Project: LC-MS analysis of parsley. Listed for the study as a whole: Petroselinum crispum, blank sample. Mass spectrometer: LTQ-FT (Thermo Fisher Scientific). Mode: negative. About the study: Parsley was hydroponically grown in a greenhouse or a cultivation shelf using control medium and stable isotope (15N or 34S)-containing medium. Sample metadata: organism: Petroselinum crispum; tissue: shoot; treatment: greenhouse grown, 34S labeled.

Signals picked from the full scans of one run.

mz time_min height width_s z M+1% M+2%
1261.351 36.97 8.7e4 11 1 76 27
793.221 36.97 5.8e4 11 2 86 -
630.171 36.97 4.5e4 11 2 72 -
163.040 36.97 4.2e4 10 - - -
480.439 36.97 2.8e4 20 - - -
673.272 36.97 2.3e4 17 1 32 -
839.357 36.97 2.1e4 10 - - -
442.004 36.97 1.8e4 20 - - -
595.168 36.97 1.7e4 15 - - -
813.247 37.01 5.0e4 14 1 32 -
956.271 37.01 4.6e4 9 2 100 -
1109.338 37.01 3.4e4 11 1 54 -
1111.389 37.01 3.3e4 13 1 48 -
552.502 37.01 2.6e4 15 - - -
526.212 37.01 2.5e4 33 - - -
1119.323 37.01 2.4e4 11 2 128 -
613.886 37.01 2.2e4 13 - - -
757.257 37.04 6.4e4 20 1 40 -
805.315 37.04 3.8e4 16 1 46 25
517.233 37.04 3.0e4 13 - - -
581.587 37.04 2.9e4 20 - - -
703.247 37.04 2.5e4 20 1 31 34
736.683 37.04 2.5e4 23 - - -
769.220 37.04 2.4e4 22 - - -
690.639 37.04 2.3e4 30 - - -
426.170 37.04 2.2e4 13 - - -
1283.377 37.04 1.8e4 9 - - -
552.517 37.04 1.8e4 39 - - -
999.277 37.04 1.7e4 18 - - -
889.337 37.08 8.8e4 15 1 33 9
563.236 37.08 7.6e4 18 1 27 -
163.040 37.08 6.6e4 20 1 14 -
815.206 37.08 4.9e4 13 1 46 -
791.300 37.08 3.9e4 16 1 46 -
759.274 37.08 3.7e4 22 1 41 -
650.005 37.08 3.7e4 15 - - -
1141.309 37.08 3.3e4 11 1 63 -
613.894 37.08 3.3e4 15 - - -
130.241 37.08 3.1e4 11 - - -
526.201 37.08 3.0e4 11 - - -
377.146 37.08 2.6e4 25 - - -
480.446 37.08 2.4e4 11 - - -
1381.245 37.08 2.3e4 26 - - -
1031.363 37.08 2.2e4 18 1 52 -
325.088 37.08 2.1e4 16 - - -
685.200 37.08 2.1e4 18 1 42 -
552.509 37.08 2.1e4 32 - - -
727.210 37.08 1.9e4 18 1 54 -
1303.900 37.12 8.9e4 13 2 139 -
581.580 37.12 4.1e4 17 - - -
1466.450 37.12 4.0e4 11 2 113 -
526.193 37.12 3.9e4 17 - - -
763.304 37.12 3.0e4 30 1 32 -
814.243 37.12 2.9e4 9 - - -
997.358 37.12 2.7e4 17 - - -
1095.358 37.12 2.6e4 13 1 62 -
443.157 37.12 2.6e4 15 - - -
736.669 37.12 2.5e4 24 - - -
1015.251 37.12 2.3e4 20 1 64 -
311.099 37.12 2.0e4 16 - - -
401.110 37.12 2.0e4 13 - - -
977.797 37.12 1.9e4 13 - - -
849.996 37.12 1.7e4 24 - - -
647.220 37.16 9.3e4 15 1 25 -
831.294 37.16 4.5e4 22 1 48 -
1140.347 37.16 4.0e4 13 2 122 -
581.596 37.16 3.9e4 29 - - -
526.208 37.16 3.8e4 16 - - -
689.150 37.16 3.7e4 25 - - -
650.017 37.16 3.7e4 20 - - -
613.907 37.16 3.3e4 27 - - -
327.098 37.16 3.3e4 20 - - -
1135.412 37.16 2.8e4 13 1 55 -
552.524 37.16 2.8e4 20 - - -
480.453 37.16 2.7e4 29 - - -
442.018 37.16 1.9e4 21 - - -
381.051 37.16 1.8e4 9 - - -
771.237 37.16 1.7e4 17 - - -
361.070 37.16 1.7e4 24 - - -
789.321 37.20 7.5e4 13 1 45 -
533.116 37.20 4.4e4 19 1 20 -
761.289 37.20 3.1e4 27 - - -
690.651 37.20 2.7e4 25 - - -
673.176 37.20 2.6e4 25 1 52 -
526.220 37.20 2.0e4 14 - - -
721.257 37.20 1.8e4 23 - - -
675.216 37.20 1.7e4 13 - - -
671.257 37.23 5.3e4 17 1 31 -
775.268 37.23 4.7e4 15 1 30 -
713.231 37.23 2.8e4 13 1 34 -
581.606 37.23 2.7e4 10 - - -
489.126 37.23 2.4e4 17 - - -
650.028 37.23 2.4e4 22 - - -
689.267 37.23 2.3e4 19 1 44 -
613.915 37.23 2.3e4 21 - - -
480.458 37.23 1.9e4 22 - - -
507.173 37.23 1.8e4 31 - - -
449.167 37.23 1.8e4 19 - - -
1039.405 37.23 1.8e4 13 - - -
659.221 37.23 1.7e4 17 - - -
